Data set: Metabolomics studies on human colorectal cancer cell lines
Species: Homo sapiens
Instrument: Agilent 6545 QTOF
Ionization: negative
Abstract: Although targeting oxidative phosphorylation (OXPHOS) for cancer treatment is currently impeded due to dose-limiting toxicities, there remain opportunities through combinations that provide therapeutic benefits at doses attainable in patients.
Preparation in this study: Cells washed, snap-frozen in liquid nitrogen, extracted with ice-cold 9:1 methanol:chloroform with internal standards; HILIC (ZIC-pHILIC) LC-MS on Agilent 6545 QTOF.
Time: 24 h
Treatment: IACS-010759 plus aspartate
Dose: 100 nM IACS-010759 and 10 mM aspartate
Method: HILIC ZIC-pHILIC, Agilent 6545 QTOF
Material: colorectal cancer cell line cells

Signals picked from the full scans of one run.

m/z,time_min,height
594.989,29.35,2.3e3
191.017,29.35,2.0e3
343.056,29.35,2.0e3
335.903,29.35,2.0e3
250.977,29.36,4.7e3
347.124,29.36,2.1e3
166.069,29.36,1.9e3
426.079,29.37,2.4e3
247.456,29.38,6.3e3
291.159,29.39,2.0e3
268.993,29.39,2.0e3
380.998,29.43,2.6e3
121.044,29.43,2.1e3
247.454,29.44,6.7e3
499.952,29.46,2.3e3
239.158,29.46,2.2e3
116.928,29.47,2.2e3
671.093,29.48,2.5e3
293.197,29.48,2.1e3
376.034,29.48,2.0e3
233.038,29.50,2.6e3
267.159,29.50,2.5e3
608.101,29.50,2.4e3
407.900,29.50,2.1e3
288.995,29.50,2.0e3
408.899,29.50,1.9e3
451.102,29.50,1.9e3
418.098,29.51,3.6e3
272.882,29.51,3.0e3
232.942,29.51,2.6e3
471.116,29.51,2.4e3
79.969,29.51,2.2e3
195.906,29.51,2.0e3
560.898,29.52,5.0e3
406.924,29.52,4.7e3
136.937,29.52,2.7e3
144.060,29.52,2.6e3
617.103,29.52,2.3e3
343.057,29.52,2.2e3
313.170,29.52,2.2e3
238.127,29.52,2.1e3
630.014,29.52,2.0e3
254.024,29.52,1.8e3
396.864,29.53,7.2e3
440.872,29.53,7.0e3
135.945,29.53,5.9e3
232.924,29.53,5.5e3
513.163,29.53,5.0e3
544.989,29.53,4.8e3
156.003,29.53,4.7e3
518.849,29.53,3.9e3
474.842,29.53,3.7e3
189.034,29.53,3.6e3
396.887,29.53,3.5e3
338.899,29.53,3.5e3
344.061,29.53,3.2e3
605.016,29.53,2.7e3
257.924,29.53,2.6e3
137.940,29.53,2.6e3
380.927,29.53,2.3e3
171.013,29.53,2.2e3
379.907,29.53,2.2e3
500.837,29.53,2.2e3
416.111,29.53,2.2e3
395.868,29.53,2.0e3
653.084,29.53,2.0e3
594.987,29.53,2.0e3
298.156,29.53,1.9e3
544.843,29.53,1.9e3
240.161,29.53,1.9e3
499.148,29.54,8.0e3
339.220,29.54,7.6e3
485.133,29.54,7.5e3
527.068,29.54,7.0e3
335.901,29.54,5.3e3
499.172,29.54,4.3e3
414.877,29.54,3.7e3
292.892,29.54,3.6e3
439.874,29.54,3.6e3
588.850,29.54,3.4e3
335.921,29.54,2.7e3
411.112,29.54,2.5e3
328.945,29.54,2.4e3
306.076,29.54,2.3e3
335.060,29.54,2.2e3
513.189,29.54,2.2e3
294.133,29.54,2.1e3
517.850,29.54,2.1e3
606.855,29.54,2.0e3
276.064,29.54,1.9e3
251.031,29.55,4.5e3
242.980,29.55,2.2e3
529.042,29.55,2.0e3
309.170,29.55,1.9e3
131.008,29.55,1.9e3
604.014,29.56,6.9e3
355.077,29.56,3.6e3
648.023,29.56,2.9e3
259.920,29.56,2.2e3
253.528,29.56,2.1e3
671.097,29.56,2.0e3
77.970,29.56,2.0e3
364.914,29.56,1.9e3
191.018,29.56,1.9e3
436.109,29.59,7.1e3
111.013,29.59,2.7e3
472.117,29.59,2.2e3
189.033,29.60,2.2e3
347.124,29.61,2.3e3
956.971,29.61,2.1e3
560.898,29.63,4.7e3
100.934,29.63,2.3e3
265.167,29.65,2.4e3
294.134,29.66,2.1e3
430.994,29.66,1.9e3
247.456,29.70,6.0e3
835.150,29.73,2.5e3
255.251,29.75,4.1e3
604.141,29.75,1.9e3
594.987,29.82,2.6e3
239.158,29.82,2.5e3
347.106,29.83,2.6e3
638.951,29.84,2.2e3
380.998,29.86,3.9e3
284.267,29.87,2.1e3
526.066,29.88,6.8e3
250.977,29.88,4.0e3
247.459,29.89,5.5e3
538.983,29.89,2.0e3
376.030,29.92,2.2e3
388.990,29.92,2.1e3
544.992,29.93,4.7e3
166.070,29.93,2.1e3
250.993,29.95,2.2e3
688.947,29.96,1.9e3
430.995,29.96,1.9e3
197.957,30.00,2.0e3
93.035,30.00,1.9e3
257.928,30.01,1.9e3
329.113,30.02,2.1e3
239.159,30.04,2.2e3
483.880,30.05,1.9e3
189.036,30.06,2.0e3
308.150,30.06,1.9e3
344.999,30.08,4.5e3
364.892,30.08,3.2e3
347.125,30.08,2.1e3
195.006,30.08,2.0e3
268.029,30.09,2.7e3
90.010,30.10,7.6e3
694.956,30.10,3.6e3
1171.977,30.10,2.1e3
342.047,30.10,1.9e3
339.924,30.12,3.6e3
594.962,30.13,5.4e3
96.978,30.13,2.8e3
288.995,30.14,2.1e3
326.030,30.15,4.2e3
121.043,30.15,2.3e3
268.993,30.16,2.2e3
526.067,30.17,6.2e3
247.454,30.19,5.6e3
436.110,30.21,5.3e3
293.197,30.21,2.2e3
332.924,30.21,2.1e3
617.099,30.22,2.0e3
498.978,30.23,6.5e3
96.981,30.24,2.7e3
189.033,30.25,2.5e3
224.020,30.25,2.0e3
86.000,30.26,7.7e3
128.035,30.27,2.9e3
357.931,30.28,1.9e3
116.929,30.30,3.3e3
240.997,30.30,2.1e3
267.160,30.31,8.5e3
288.996,30.31,8.2e3
144.060,30.31,8.0e3
194.988,30.31,7.9e3
338.992,30.31,7.7e3
223.188,30.31,5.1e3
238.995,30.31,4.6e3
93.035,30.31,3.6e3
480.969,30.31,3.6e3
132.938,30.31,3.5e3
322.977,30.31,3.4e3
234.956,30.31,2.9e3
171.013,30.31,2.8e3
188.982,30.31,2.7e3
372.973,30.31,2.6e3
272.979,30.31,2.6e3
99.926,30.31,2.5e3
92.996,30.31,2.5e3
222.983,30.31,1.9e3
380.976,30.32,8.4e3
388.991,30.32,7.7e3
638.953,30.32,7.2e3
538.984,30.32,7.2e3
132.923,30.32,7.0e3
295.002,30.32,6.9e3
131.006,30.32,6.3e3
430.973,30.32,6.2e3
170.997,30.32,5.8e3
194.922,30.32,5.4e3
172.990,30.32,5.4e3
380.999,30.32,4.8e3
195.005,30.32,4.3e3
267.179,30.32,4.1e3
272.883,30.32,3.4e3
430.995,30.32,2.9e3
66.010,30.32,2.5e3
228.989,30.32,2.1e3
242.981,30.32,2.1e3
788.937,30.32,2.0e3
451.102,30.32,2.0e3
1053.922,30.32,1.9e3
138.020,30.32,1.9e3
331.000,30.33,7.8e3
364.892,30.33,6.3e3
312.171,30.33,6.2e3
115.934,30.33,6.0e3
688.948,30.33,5.0e3
233.020,30.33,4.7e3
135.970,30.33,3.9e3
717.601,30.33,3.6e3
716.604,30.33,3.4e3
233.039,30.33,2.6e3
199.007,30.33,2.3e3
121.043,30.33,2.3e3
381.905,30.33,2.1e3
888.930,30.33,1.9e3
100.934,30.34,6.3e3
1047.906,30.34,5.8e3
265.149,30.34,5.6e3
499.148,30.34,5.6e3
283.283,30.34,5.4e3
484.880,30.34,5.2e3
332.903,30.34,4.8e3
604.114,30.34,4.4e3
527.066,30.34,4.3e3
483.882,30.34,3.8e3
100.947,30.34,3.8e3
744.952,30.34,3.5e3
588.854,30.34,3.4e3
95.993,30.34,3.4e3
500.838,30.34,3.1e3
364.915,30.34,3.0e3
543.849,30.34,2.6e3
510.875,30.34,2.5e3
355.079,30.34,2.5e3
411.089,30.34,2.4e3
96.961,30.34,2.3e3
373.104,30.34,2.2e3
326.051,30.34,2.2e3
178.911,30.34,2.2e3
608.604,30.34,2.2e3
474.843,30.34,2.1e3
362.895,30.34,2.1e3
173.008,30.34,2.1e3
336.920,30.35,8.5e3
135.945,30.35,8.3e3
485.133,30.35,6.7e3
297.173,30.35,5.7e3
396.865,30.35,5.4e3
439.874,30.35,5.1e3
128.021,30.35,4.8e3
335.900,30.35,4.5e3
518.849,30.35,4.4e3
604.013,30.35,4.2e3
373.082,30.35,4.0e3
154.948,30.35,3.6e3
513.164,30.35,3.6e3
835.155,30.35,3.5e3
183.012,30.35,3.3e3
344.063,30.35,3.3e3
137.940,30.35,3.2e3
338.902,30.35,3.2e3
485.158,30.35,3.1e3
250.978,30.35,3.1e3
439.899,30.35,3.0e3
265.167,30.35,3.0e3
78.968,30.35,2.7e3
327.179,30.35,2.5e3
335.922,30.35,2.5e3
630.015,30.35,2.4e3
294.135,30.35,2.4e3
665.831,30.35,2.2e3
292.892,30.35,2.2e3
513.190,30.35,2.2e3
471.117,30.35,2.1e3
587.855,30.35,2.1e3
508.060,30.35,2.0e3
414.877,30.35,1.9e3
516.568,30.35,1.9e3
140.000,30.35,1.9e3
95.981,30.36,8.1e3
436.110,30.36,6.8e3
190.031,30.36,6.0e3
440.894,30.36,5.4e3
817.145,30.36,5.2e3
397.084,30.36,4.6e3
652.086,30.36,4.5e3
198.971,30.36,3.9e3
726.107,30.36,3.6e3
291.161,30.36,3.5e3
499.174,30.36,3.4e3
617.164,30.36,3.2e3
396.889,30.36,3.2e3
594.989,30.36,3.1e3
312.192,30.36,3.1e3
622.825,30.36,3.1e3
162.956,30.36,2.6e3
518.873,30.36,2.3e3
293.197,30.36,2.2e3
343.055,30.36,2.2e3
137.955,30.36,1.8e3
380.906,30.37,6.7e3
96.980,30.37,6.2e3
165.018,30.37,5.5e3
717.102,30.37,5.0e3
439.877,30.37,4.9e3
670.097,30.37,4.2e3
787.181,30.37,4.1e3
648.025,30.37,4.0e3
544.846,30.37,3.7e3
232.925,30.37,3.7e3
379.908,30.37,3.5e3
853.165,30.37,3.3e3
77.970,30.37,3.2e3
251.050,30.37,3.0e3
284.267,30.37,2.6e3
517.853,30.37,2.4e3
264.160,30.37,2.4e3
725.610,30.37,2.3e3
259.922,30.37,2.2e3
329.114,30.37,2.2e3
808.138,30.37,2.1e3
381.065,30.37,1.9e3
255.251,30.39,5.5e3
347.104,30.39,4.6e3
342.026,30.39,4.2e3
708.095,30.39,3.8e3
326.208,30.39,2.7e3
379.932,30.39,2.7e3
347.123,30.39,2.4e3
197.958,30.39,2.3e3
561.865,30.39,2.3e3
634.103,30.39,2.2e3
648.820,30.39,2.0e3
500.150,30.39,2.0e3
339.221,30.40,7.0e3
416.088,30.40,6.2e3
418.098,30.40,5.2e3
391.093,30.40,3.4e3
608.105,30.40,3.2e3
666.830,30.40,2.6e3
146.040,30.41,4.1e3
1007.001,30.41,3.5e3
437.089,30.41,2.9e3
241.965,30.41,2.2e3
616.065,30.42,3.3e3
605.109,30.42,3.1e3
671.095,30.42,2.7e3
708.594,30.42,2.2e3
376.031,30.42,2.1e3
483.905,30.42,1.8e3
146.025,30.43,7.3e3
329.092,30.43,4.6e3
560.900,30.44,4.7e3
419.079,30.44,2.5e3
800.136,30.44,1.9e3
268.009,30.45,5.2e3
451.078,30.45,3.9e3
581.959,30.45,2.4e3
634.075,30.48,3.3e3
1016.132,30.48,2.1e3
433.068,30.49,3.4e3
498.978,30.51,4.3e3
268.994,30.52,2.2e3
326.052,30.52,1.9e3
141.924,30.53,2.2e3
444.996,30.55,4.9e3
981.010,30.62,3.4e3
562.899,30.63,2.7e3
347.126,30.64,2.0e3
164.003,30.66,2.7e3
444.997,30.67,3.5e3
262.988,30.67,2.1e3
451.081,30.68,2.5e3
346.935,30.69,2.1e3
828.989,30.70,3.0e3
297.174,30.70,2.4e3
353.101,30.71,3.3e3
807.990,30.75,2.8e3
164.984,30.76,7.6e3
494.993,30.76,3.2e3
247.457,30.78,4.0e3
357.931,30.78,2.0e3
326.051,30.78,1.9e3
599.097,30.79,2.3e3
